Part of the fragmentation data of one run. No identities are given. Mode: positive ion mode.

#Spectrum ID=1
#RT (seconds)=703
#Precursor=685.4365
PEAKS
685.436   100

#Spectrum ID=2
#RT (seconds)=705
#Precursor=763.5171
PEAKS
101.071   100
760.496   30
761.497   16
226.953   13
317.876   11
158.962   9
98.073   7
468.259   7
759.478   6
102.073   6

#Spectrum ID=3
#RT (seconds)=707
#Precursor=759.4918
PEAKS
759.488   100
226.950   11
216.923   10
101.071   9
467.250   8
315.233   8
489.230   7
184.077   6
170.975   5
479.251   5

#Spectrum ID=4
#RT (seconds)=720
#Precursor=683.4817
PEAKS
615.496   100
616.498   36
559.523   11
617.508   9

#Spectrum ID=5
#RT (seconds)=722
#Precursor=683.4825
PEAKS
615.497   100
616.500   40
617.505   6

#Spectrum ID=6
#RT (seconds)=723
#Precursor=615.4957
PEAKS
615.497   100
337.275   5
313.276   4

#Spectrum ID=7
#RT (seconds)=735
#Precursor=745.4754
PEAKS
745.473   100
489.227   16
467.256   14
676.593   12
149.001   10
325.212   10
724.812   9
465.236   8
743.475   8
725.470   8

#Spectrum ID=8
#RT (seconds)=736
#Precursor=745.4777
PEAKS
745.477   100
676.585   12
148.997   10
489.231   9
467.253   9
325.211   9
465.233   7
226.950   7
725.141   6
743.448   6

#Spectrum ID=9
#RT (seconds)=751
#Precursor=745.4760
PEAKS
745.477   100
467.252   19
301.214   14
170.980   13
148.998   9
489.241   9
443.250   7
325.208   7
621.484   6
729.163   6

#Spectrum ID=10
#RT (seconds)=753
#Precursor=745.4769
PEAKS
745.476   100
467.251   17
489.236   12
148.995   10
301.211   9
170.979   7
465.235   7
443.253   6
623.502   5
728.829   5

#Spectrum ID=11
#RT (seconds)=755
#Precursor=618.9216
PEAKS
540.007   100
615.577   39
616.577   37
558.016   31
393.973   25
477.990   22
475.987   18
195.969   13
415.965   13

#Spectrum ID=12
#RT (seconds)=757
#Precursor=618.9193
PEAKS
540.006   100
477.992   80
615.580   56
475.989   36
616.589   36
393.968   29
558.020   29
413.981   28
455.988   25
368.949   19

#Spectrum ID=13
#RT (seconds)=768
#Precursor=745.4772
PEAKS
745.472   100
148.997   15
467.255   14
489.235   12
301.213   10
621.478   9
465.232   8
743.460   7
170.981   7
325.211   6

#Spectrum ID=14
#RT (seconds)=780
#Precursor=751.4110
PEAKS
709.381   100
711.381   59
710.384   34
712.377   18
148.997   17
749.511   13
748.494   11
623.498   9
622.489   7
713.383   7

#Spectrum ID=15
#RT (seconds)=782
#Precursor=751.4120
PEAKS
709.381   100
711.381   41
710.385   31
148.996   30
749.508   28
748.498   22
712.381   15
623.498   12
622.484   11
600.511   8

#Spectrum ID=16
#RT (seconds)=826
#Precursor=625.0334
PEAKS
622.029   100
623.032   18
540.006   11
477.989   4
558.017   4

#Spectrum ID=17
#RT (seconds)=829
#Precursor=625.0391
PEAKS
622.029   100
623.031   17
540.006   10
477.989   4

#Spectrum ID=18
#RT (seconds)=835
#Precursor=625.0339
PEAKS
622.029   100
623.032   18
540.006   12
477.988   4
558.016   4

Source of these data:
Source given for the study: food metagenome
MS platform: maXis
Preparation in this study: Ethanol extraction of food and beverage samples; C18 reversed-phase UHPLC; Bruker maXis Impact Q-TOF; positive polarity LC-MS/MS with ramped collision energies.
Study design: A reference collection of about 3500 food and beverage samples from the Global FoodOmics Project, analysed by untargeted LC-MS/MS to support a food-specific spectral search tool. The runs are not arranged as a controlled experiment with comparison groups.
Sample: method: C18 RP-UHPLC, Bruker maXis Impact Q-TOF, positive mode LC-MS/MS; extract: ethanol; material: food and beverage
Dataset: Global Foodomics dataset 3500
